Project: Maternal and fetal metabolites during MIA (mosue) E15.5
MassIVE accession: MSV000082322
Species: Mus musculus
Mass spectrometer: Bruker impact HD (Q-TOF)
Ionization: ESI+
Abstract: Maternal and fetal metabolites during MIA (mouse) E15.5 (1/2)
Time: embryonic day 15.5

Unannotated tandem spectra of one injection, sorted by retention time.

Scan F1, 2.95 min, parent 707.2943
m/z 152.122   1720; 165.094   1403; 235.037   1448; 281.102   1448; 299.044   1448; 392.091   1403; 393.678   2354; 409.196   2262; 415.707   1448; 425.730   1493; 429.235   1538; 446.163   2081; 463.184   4797; 464.183   1991; 482.200   1628; 525.308   1628; 544.762   2307; 555.239   1448; 573.225   1765; 580.227   2307; 592.296   1538; 600.367   1583; 618.236   2489; 704.260   2761; 704.342   3711; 705.217   1810; 705.343   3755; 707.294   10000.

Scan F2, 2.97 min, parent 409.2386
m/z 86.095   2290; 110.069   2086; 111.076   1350; 120.077   1902; 127.039   1084; 138.054   920; 143.085   920; 151.061   777; 181.107   1309; 182.083   1370; 202.109   1125; 209.101   961; 217.130   1390; 261.167   859; 279.174   1186; 297.106   880; 322.189   920; 323.197   1514; 332.095   1022; 334.958   1002; 338.199   818; 347.228   777; 359.155   920; 394.251   1104; 407.163   880; 407.210   1309; 407.234   1738; 409.234   10000.

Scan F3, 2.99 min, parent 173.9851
m/z 111.121   6923; 126.044   5000; 131.055   5000; 131.929   7114; 133.928   4615; 150.015   7883; 151.933   3269; 155.979   2500; 156.100   3269; 167.965   4037; 173.985   10000.

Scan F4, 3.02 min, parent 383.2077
m/z 93.071   5054; 117.072   4614; 140.076   3625; 182.051   6704; 188.997   3845; 192.098   4175; 194.123   4065; 195.119   7363; 196.052   3735; 213.057   4175; 217.087   5273; 233.105   3625; 291.197   5825; 301.181   4944; 302.176   5166; 304.062   3516; 309.181   3735; 315.842   4944; 319.187   4724; 327.201   3516; 335.078   4065; 345.180   3735; 346.214   6265; 347.186   10000; 365.189   10000; 367.697   3625; 372.125   5273; 381.179   5825.

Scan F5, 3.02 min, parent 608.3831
m/z 89.061   1448; 102.054   1493; 116.067   2896; 120.080   1583; 123.048   1448; 137.065   1538; 177.110   2715; 204.082   1628; 209.127   1493; 262.120   1628; 263.101   2578; 276.053   1538; 298.073   2307; 298.126   2625; 310.156   1583; 365.659   1448; 409.111   1583; 448.705   1493; 452.961   1448; 468.176   1583; 468.254   1628; 592.354   1855; 597.250   1765; 605.358   2578; 606.044   1901; 606.259   2307; 606.339   2126; 608.377   10000.

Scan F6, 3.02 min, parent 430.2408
m/z 86.097   819; 109.100   904; 144.064   1469; 166.094   989; 171.106   989; 172.036   904; 177.101   961; 182.083   961; 206.119   876; 216.122   3955; 217.125   1582; 247.202   847; 258.042   932; 270.147   1074; 323.192   1187; 381.148   904; 405.101   847; 407.100   847; 410.077   961; 410.203   989; 412.158   1130; 420.185   876; 420.749   961; 423.500   961; 427.237   1017; 428.150   1694; 428.650   1526; 430.242   10000.

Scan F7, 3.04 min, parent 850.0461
m/z 89.000   526; 175.992   540; 182.045   751; 244.128   496; 265.074   540; 272.082   511; 289.074   630; 310.215   496; 351.163   511; 351.960   511; 415.237   571; 460.987   601; 497.173   616; 507.329   540; 522.285   511; 534.723   555; 543.961   1006; 563.965   526; 670.225   540; 675.974   1066; 771.250   526; 806.328   540; 807.998   10000; 809.000   540; 843.276   540; 846.422   526; 847.385   826; 850.036   1547.

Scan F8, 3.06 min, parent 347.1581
m/z 83.050   1394; 107.051   2418; 123.044   1271; 123.117   2377; 164.051   1353; 183.117   1271; 202.131   1598; 204.064   2090; 211.139   1311; 257.114   1681; 267.182   1598; 268.190   1271; 273.185   2827; 278.019   1311; 289.213   1598; 291.209   1558; 301.119   1476; 311.092   1353; 323.200   2008; 325.180   2172; 327.103   1311; 327.199   1803; 329.186   1311; 331.189   1681; 332.187   1476; 345.131   2008; 345.171   1968; 347.157   10000.

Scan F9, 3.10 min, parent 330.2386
m/z 95.086   506; 100.111   6206; 110.069   531; 123.115   670; 133.081   594; 145.055   708; 166.092   594; 166.101   657; 191.078   493; 198.117   607; 202.108   683; 213.195   4209; 217.156   2717; 218.099   569; 219.079   834; 237.097   518; 240.112   582; 241.189   10000; 242.191   1378; 247.074   1213; 255.094   885; 265.089   1226; 272.128   518; 293.083   1479; 294.083   518; 311.091   2174; 328.083   657; 330.236   3008.

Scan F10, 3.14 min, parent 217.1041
m/z 85.062   731; 132.958   598; 133.928   698; 150.971   1163; 173.978   797; 189.063   698; 192.974   797; 196.148   1030; 199.124   797; 205.051   432; 211.988   731; 217.104   10000.

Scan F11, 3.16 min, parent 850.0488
m/z 144.083   617; 165.102   748; 185.857   804; 207.068   710; 222.130   673; 228.070   617; 271.097   635; 285.076   617; 297.128   617; 339.136   748; 359.940   673; 374.985   635; 409.138   654; 415.091   617; 462.793   804; 476.192   617; 496.150   785; 499.706   748; 563.981   710; 655.995   617; 675.976   1794; 692.571   635; 767.877   635; 807.926   916; 807.997   10000; 809.000   2374; 812.333   972; 850.050   2935.

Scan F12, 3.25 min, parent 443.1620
m/z 86.095   992; 123.083   847; 142.088   2009; 203.081   944; 208.171   847; 211.142   847; 213.124   847; 237.137   1041; 251.184   847; 257.159   847; 261.117   1114; 277.147   1017; 306.090   969; 320.106   847; 322.000   823; 343.338   944; 345.185   10000; 346.188   3123; 359.103   2664; 387.259   1549; 406.267   1041; 421.046   1307; 422.253   1235; 427.282   1453; 440.303   896; 441.213   1743; 441.273   944; 443.164   6948.

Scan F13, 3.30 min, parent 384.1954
m/z 97.063   978; 152.113   924; 166.098   1957; 188.095   1631; 189.101   870; 198.020   842; 229.084   978; 229.158   897; 234.989   897; 271.198   1332; 293.088   1087; 293.170   951; 301.156   1277; 314.665   1005; 330.209   1033; 338.179   1631; 339.362   924; 343.082   924; 347.227   2010; 353.091   842; 354.127   924; 363.092   870; 365.173   1196; 374.226   1087; 382.149   1305; 382.192   924; 382.246   1141; 384.195   10000.

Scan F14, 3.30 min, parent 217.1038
m/z 97.062   523; 150.964   588; 158.965   980; 167.117   654; 188.066   490; 188.105   1274; 193.005   784; 198.054   588; 199.113   850; 211.034   1078; 215.090   555; 217.104   10000.

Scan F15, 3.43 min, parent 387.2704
m/z 104.051   318; 115.074   390; 132.094   472; 167.079   585; 170.094   349; 178.118   1027; 184.991   339; 187.113   359; 189.058   339; 196.133   585; 205.132   10000; 206.133   1807; 213.079   359; 217.091   329; 222.137   400; 229.879   339; 254.101   452; 259.198   411; 271.199   400; 279.153   339; 297.063   462; 325.117   431; 326.191   370; 351.245   349; 371.215   380; 385.141   1560; 385.221   996; 387.271   462.

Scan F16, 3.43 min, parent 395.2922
m/z 128.058   1451; 132.082   1608; 141.021   1255; 146.064   1569; 158.072   2118; 171.081   1294; 198.087   1451; 201.079   1216; 225.175   1451; 243.182   1451; 257.152   1255; 263.137   1255; 271.082   1451; 271.178   1255; 288.119   1412; 332.227   1530; 339.229   1686; 345.207   1294; 359.140   1294; 359.270   2235; 360.256   1569; 369.992   1451; 375.268   2196; 376.262   1530; 377.282   2157; 393.236   1843; 393.269   1490; 395.293   10000.

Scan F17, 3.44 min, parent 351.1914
m/z 83.076   424; 123.074   488; 124.077   797; 127.036   411; 136.075   2006; 137.041   565; 138.061   553; 164.071   8755; 165.072   1144; 174.134   450; 182.080   10000; 182.841   411; 183.085   874; 216.008   475; 219.116   874; 235.073   411; 268.002   424; 275.979   797; 295.231   411; 299.199   424; 308.977   411; 313.239   463; 318.218   411; 319.073   437; 331.172   437; 336.216   450; 349.168   720; 349.200   1131.

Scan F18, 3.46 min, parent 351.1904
m/z 107.093   310; 119.085   436; 124.077   863; 125.096   330; 126.024   339; 136.075   3579; 137.080   698; 149.061   369; 162.092   339; 164.070   9468; 165.073   1174; 166.078   533; 182.081   10000; 183.090   728; 216.078   359; 238.131   349; 251.106   349; 260.209   572; 277.197   330; 290.177   349; 290.230   417; 291.143   427; 313.282   378; 317.211   853; 334.120   359; 349.175   504; 349.234   388; 349.254   339.

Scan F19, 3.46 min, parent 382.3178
m/z 156.138   2104; 157.141   336; 183.149   10000; 184.150   1060; 196.092   306; 200.176   321; 202.110   351; 259.110   336; 330.657   343; 330.836   328; 380.242   470; 380.281   328.

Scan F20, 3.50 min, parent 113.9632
m/z 100.939   2988; 113.966   10000.

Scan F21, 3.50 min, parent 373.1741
m/z 89.076   1111; 128.072   1508; 137.063   1349; 145.107   1230; 146.025   1746; 150.116   1428; 160.988   1310; 170.093   1349; 178.129   1270; 182.097   1865; 203.178   1548; 223.148   1349; 224.079   1389; 271.169   2301; 301.215   1627; 307.865   1230; 309.180   1349; 313.176   1746; 335.224   1508; 343.191   1190; 349.136   1469; 353.213   1389; 353.245   1945; 353.694   1270; 369.975   1428; 371.125   2380; 371.251   1508; 373.171   10000.

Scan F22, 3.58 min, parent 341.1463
m/z 121.098   591; 131.053   591; 131.072   671; 136.075   782; 143.137   479; 171.110   543; 176.135   591; 189.096   511; 190.089   703; 197.013   479; 199.060   559; 217.074   1438; 223.132   671; 239.147   671; 241.151   495; 251.110   543; 257.159   479; 266.069   719; 287.155   527; 300.100   527; 300.159   751; 321.118   527; 324.191   479; 325.078   799; 331.662   559; 339.166   942; 339.193   942; 341.144   10000.

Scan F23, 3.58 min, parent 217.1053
m/z 86.068   1091; 110.989   1302; 117.068   1091; 127.039   916; 129.995   634; 133.925   493; 135.116   775; 147.105   598; 151.971   1127; 155.970   1549; 158.009   704; 174.967   1232; 179.003   810; 183.015   986; 184.027   528; 185.097   739; 188.113   528; 199.137   775; 209.150   1302; 217.102   10000.

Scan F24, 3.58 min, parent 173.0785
m/z 104.011   529; 129.994   1013; 132.961   969; 143.998   1013; 145.086   1057; 150.016   3525; 150.969   529; 155.971   881; 156.005   1322; 165.005   1322; 167.012   1674; 168.981   1101; 173.080   10000.

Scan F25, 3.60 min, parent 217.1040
m/z 95.084   718; 116.987   2197; 137.092   1166; 143.035   1390; 147.039   1031; 152.943   718; 173.988   1211; 180.087   986; 192.967   1031; 204.055   762; 217.105   10000.

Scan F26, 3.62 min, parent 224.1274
m/z 81.069   969; 83.069   627; 95.048   1709; 98.970   513; 107.090   741; 117.990   741; 126.129   656; 137.058   684; 139.849   1083; 140.130   684; 142.050   1054; 149.022   912; 149.097   940; 157.977   997; 158.977   627; 159.966   940; 164.072   541; 177.103   684; 181.035   513; 182.095   798; 183.088   1168; 187.035   656; 195.089   598; 197.085   712; 198.093   798; 209.013   541; 218.069   769; 224.128   10000.

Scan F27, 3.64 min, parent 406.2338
m/z 86.095   1398; 120.082   1567; 126.130   1440; 141.061   1864; 161.134   2416; 162.035   1356; 178.113   1356; 197.132   1694; 198.134   1483; 210.095   1356; 213.161   10000; 224.128   1526; 237.148   1356; 239.991   1526; 241.154   5977; 263.156   1356; 263.207   1610; 271.201   1440; 273.137   1313; 276.211   1440; 299.098   1356; 353.247   1949; 355.793   1313; 363.218   1313; 384.670   1440; 386.323   1780; 387.239   1398; 406.237   1823.

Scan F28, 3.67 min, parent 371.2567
m/z 96.078   1479; 98.074   1793; 131.053   1704; 145.076   1704; 157.103   1570; 170.063   2332; 176.112   2288; 177.131   1793; 184.139   1614; 185.129   1390; 199.043   1793; 202.119   2018; 211.149   2197; 215.146   1390; 217.097   1390; 232.144   1614; 241.191   1659; 272.217   1704; 312.661   1973; 319.070   2152; 323.111   1659; 337.201   1436; 339.163   1345; 348.149   1436; 351.084   1929; 353.254   3767; 369.227   3005; 371.257   10000.

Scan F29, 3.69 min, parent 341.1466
m/z 86.101   844; 95.087   1266; 116.071   570; 119.084   591; 144.047   612; 152.062   570; 170.060   633; 173.118   548; 174.096   781; 190.124   781; 198.141   548; 205.108   570; 216.073   675; 217.071   2849; 240.141   548; 263.206   591; 270.044   591; 286.199   717; 293.141   696; 309.690   548; 320.125   570; 321.171   548; 322.127   654; 323.273   570; 323.311   570; 333.159   928; 339.151   801; 341.144   10000.

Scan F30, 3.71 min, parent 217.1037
m/z 121.093   425; 133.926   772; 144.061   1621; 148.044   1428; 173.983   811; 175.098   1042; 183.117   734; 190.064   1004; 195.024   1583; 217.103   10000.

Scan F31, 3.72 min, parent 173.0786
m/z 109.100   609; 122.018   789; 124.006   932; 125.984   1147; 126.092   1147; 148.974   609; 149.001   681; 150.016   1757; 150.973   825; 155.976   753; 173.077   10000.

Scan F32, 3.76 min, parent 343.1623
m/z 81.071   413; 109.064   428; 124.072   428; 143.063   504; 147.117   887; 151.077   474; 153.127   489; 157.136   459; 158.101   520; 163.074   1162; 165.116   504; 169.062   428; 175.116   535; 186.801   443; 228.128   489; 247.038   627; 258.140   504; 277.112   504; 282.206   489; 285.181   535; 314.669   443; 315.173   428; 323.189   566; 325.190   489; 327.125   627; 341.105   459; 341.149   474; 343.158   10000.

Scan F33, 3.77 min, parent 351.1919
m/z 124.076   1062; 126.093   439; 136.076   1890; 164.070   8828; 165.073   576; 182.081   10000; 183.084   1566; 305.151   474.

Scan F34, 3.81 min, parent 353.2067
m/z 83.086   1199; 122.057   450; 124.078   1919; 125.059   480; 131.089   555; 133.100   450; 136.076   4468; 147.067   525; 164.071   8545; 165.073   1005; 173.136   480; 182.081   10000; 183.084   1740; 184.085   435; 187.151   750; 194.047   435; 210.045   465; 212.073   420; 245.131   420; 279.214   480; 306.152   765; 311.092   570; 317.165   495; 319.153   450; 328.688   450; 331.125   465; 331.714   540; 351.224   630.

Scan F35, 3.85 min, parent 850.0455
m/z 120.081   511; 182.051   511; 213.113   576; 223.056   676; 232.134   742; 248.125   576; 263.891   593; 272.003   527; 292.135   544; 297.098   593; 298.119   527; 369.154   527; 392.169   609; 440.196   560; 441.253   544; 489.108   527; 675.985   906; 693.984   758; 761.104   758; 808.000   10000; 809.000   2949; 810.007   972; 812.134   758; 846.840   725; 847.337   576; 847.393   989; 848.399   791; 850.057   4861.

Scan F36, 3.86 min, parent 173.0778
m/z 87.046   754; 131.927   459; 146.054   787; 151.976   656; 155.974   754; 161.083   1115; 167.950   1509; 173.080   10000.

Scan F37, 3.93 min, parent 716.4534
m/z 86.095   777; 187.144   5439; 188.146   629; 212.142   698; 215.139   2654; 216.143   561; 229.155   423; 240.134   1190; 258.154   462; 284.157   462; 285.179   462; 301.151   423; 323.173   541; 328.223   2134; 341.177   620; 353.216   865; 354.226   492; 359.189   580; 366.146   541; 371.229   600; 385.239   777; 436.263   668; 454.274   1819; 472.277   974; 567.358   1219; 651.228   462; 675.304   433; 716.460   10000.

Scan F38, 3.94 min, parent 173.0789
m/z 122.020   568; 131.932   915; 145.052   947; 145.126   1136; 149.002   442; 149.938   1041; 150.940   631; 167.972   915; 173.077   10000.

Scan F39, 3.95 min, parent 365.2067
m/z 95.084   902; 136.078   642; 138.092   795; 148.075   6284; 149.075   765; 150.053   2920; 156.104   627; 164.072   2371; 166.086   5518; 192.064   1865; 194.082   2935; 199.075   963; 217.121   750; 231.148   1713; 233.135   2064; 234.130   673; 238.108   10000; 239.088   627; 239.110   1530; 259.146   1223; 273.153   2507; 291.119   1758; 291.168   3669; 301.156   2798; 319.166   5337; 320.177   718; 345.195   750; 345.232   612.

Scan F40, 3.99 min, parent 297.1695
m/z 83.073   942; 83.084   1702; 110.061   912; 124.074   2279; 125.087   2432; 126.092   5015; 136.071   1185; 164.073   1763; 179.103   1155; 197.110   1033; 211.121   5015; 212.127   1367; 223.129   973; 224.127   912; 225.139   2371; 253.081   881; 254.058   1033; 256.120   1459; 268.889   1125; 270.130   2036; 272.159   881; 279.236   2036; 285.161   4500; 286.161   1732; 287.164   942; 289.158   942; 295.119   912; 297.171   10000.

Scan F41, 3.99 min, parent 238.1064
m/z 94.068   1400; 105.065   1240; 119.087   880; 122.060   1760; 134.056   1240; 146.061   720; 148.113   680; 150.053   3081; 155.963   1000; 164.072   1801; 178.008   880; 178.079   2120; 182.149   1520; 184.094   920; 184.931   920; 220.038   1680; 238.108   10000.

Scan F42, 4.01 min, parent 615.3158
m/z 126.104   674; 132.917   911; 146.063   656; 188.103   638; 202.083   966; 229.130   638; 321.160   1129; 327.162   692; 343.168   1075; 344.172   638; 345.182   674; 365.145   2168; 366.151   2622; 367.156   1238; 446.241   1147; 447.252   929; 490.237   2441; 491.233   1785; 492.246   984; 519.238   692; 554.269   1166; 566.309   638; 569.259   656; 572.267   820; 612.288   1129; 613.235   638; 613.309   2350; 615.316   10000.

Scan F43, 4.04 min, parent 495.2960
m/z 86.097   3318; 104.107   2035; 115.041   1770; 125.002   1504; 129.104   1504; 145.091   1504; 147.110   1637; 156.076   2080; 171.130   1637; 183.104   1549; 184.074   10000; 185.108   1549; 187.149   2832; 191.048   1726; 195.118   1858; 199.105   1504; 324.146   1549; 374.140   1814; 405.242   1991; 427.293   2301; 439.256   1814; 446.285   1593; 461.301   1593; 475.278   1726; 480.268   3540; 492.255   1858; 493.312   2168; 495.295   1947.

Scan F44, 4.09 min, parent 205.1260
m/z 87.043   1008; 109.082   1240; 117.008   1163; 121.032   2015; 130.073   853; 145.102   1744; 149.962   853; 161.080   1124; 178.056   1047; 181.027   969; 181.106   1085; 181.976   1008; 183.030   1047; 187.115   1744; 205.126   10000.

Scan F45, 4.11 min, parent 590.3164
m/z 81.035   1088; 122.026   1353; 162.093   1412; 163.137   1059; 193.092   1059; 211.114   1676; 247.128   1294; 253.052   1088; 273.072   1118; 277.196   1442; 283.145   1088; 285.159   2000; 303.159   1177; 328.232   1059; 329.109   1206; 343.164   10000; 344.173   5469; 345.183   2471; 353.242   1294; 361.121   1118; 389.189   1265; 466.233   1353; 468.241   2059; 469.295   2383; 501.262   1147; 587.275   1147; 588.330   1442; 590.313   4324.

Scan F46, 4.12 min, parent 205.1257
m/z 75.025   955; 87.042   789; 98.972   830; 121.030   996; 137.053   1079; 158.977   2075; 163.020   996; 180.991   1038; 186.990   706; 205.125   10000.

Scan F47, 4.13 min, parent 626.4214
m/z 157.131   616; 159.118   805; 187.128   753; 198.137   685; 199.179   839; 216.134   976; 220.063   599; 227.182   736; 242.191   908; 298.210   1404; 371.715   565; 373.060   736; 381.226   548; 400.254   599; 401.262   668; 441.336   702; 450.306   565; 463.289   548; 467.254   702; 468.299   599; 483.215   668; 535.200   565; 560.720   565; 568.237   616; 579.615   616; 608.245   822; 623.037   1849; 626.423   10000.

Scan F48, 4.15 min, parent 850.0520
m/z 136.077   600; 181.054   409; 208.965   741; 219.021   421; 221.944   485; 236.955   613; 245.935   792; 299.926   485; 331.158   434; 371.258   600; 407.286   766; 411.944   421; 423.278   562; 426.895   524; 452.930   472; 583.980   434; 589.179   447; 599.341   485; 629.143   549; 675.969   715; 676.969   460; 695.981   421; 705.330   485; 808.000   10000; 808.987   1660; 810.002   498; 848.458   779; 850.050   1277.

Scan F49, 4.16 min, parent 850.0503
m/z 120.080   897; 132.050   852; 165.058   852; 176.079   852; 204.091   1211; 245.936   829; 273.220   875; 327.815   1076; 341.157   740; 359.944   762; 371.252   1278; 375.188   762; 389.262   1054; 431.195   1256; 466.077   807; 536.692   852; 543.955   1233; 577.351   785; 675.985   964; 684.349   829; 693.995   919; 790.299   852; 808.000   10000; 809.004   3811; 809.475   762; 847.317   1076; 848.281   807; 850.044   2915.

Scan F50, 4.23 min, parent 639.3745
m/z 211.122   1146; 239.156   1000; 269.129   1400; 283.144   1000; 289.155   1382; 301.151   1782; 329.142   1364; 333.165   1237; 334.190   1164; 343.159   1309; 344.176   3418; 358.148   1200; 359.153   1182; 387.193   1909; 465.223   1490; 466.236   2817; 467.235   3091; 468.248   10000; 469.251   2455; 512.255   1200; 590.307   1891; 591.325   4255; 592.315   982; 593.333   7729; 594.336   2637; 636.355   1490; 637.355   2400; 639.381   7109.

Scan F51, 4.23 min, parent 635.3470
m/z 269.133   1597; 285.159   2394; 298.743   1197; 299.127   1244; 329.151   1197; 333.184   1783; 343.166   1478; 344.175   3896; 346.190   2981; 357.141   1267; 358.148   2559; 359.155   1643; 386.184   1691; 387.189   10000; 388.199   1526; 464.217   3872; 465.228   3052; 466.230   7886; 467.243   3052; 468.250   5679; 469.251   1925; 510.256   1315; 511.262   1643; 512.260   1221; 589.300   9224; 590.302   2605; 591.319   4131; 593.330   2277.
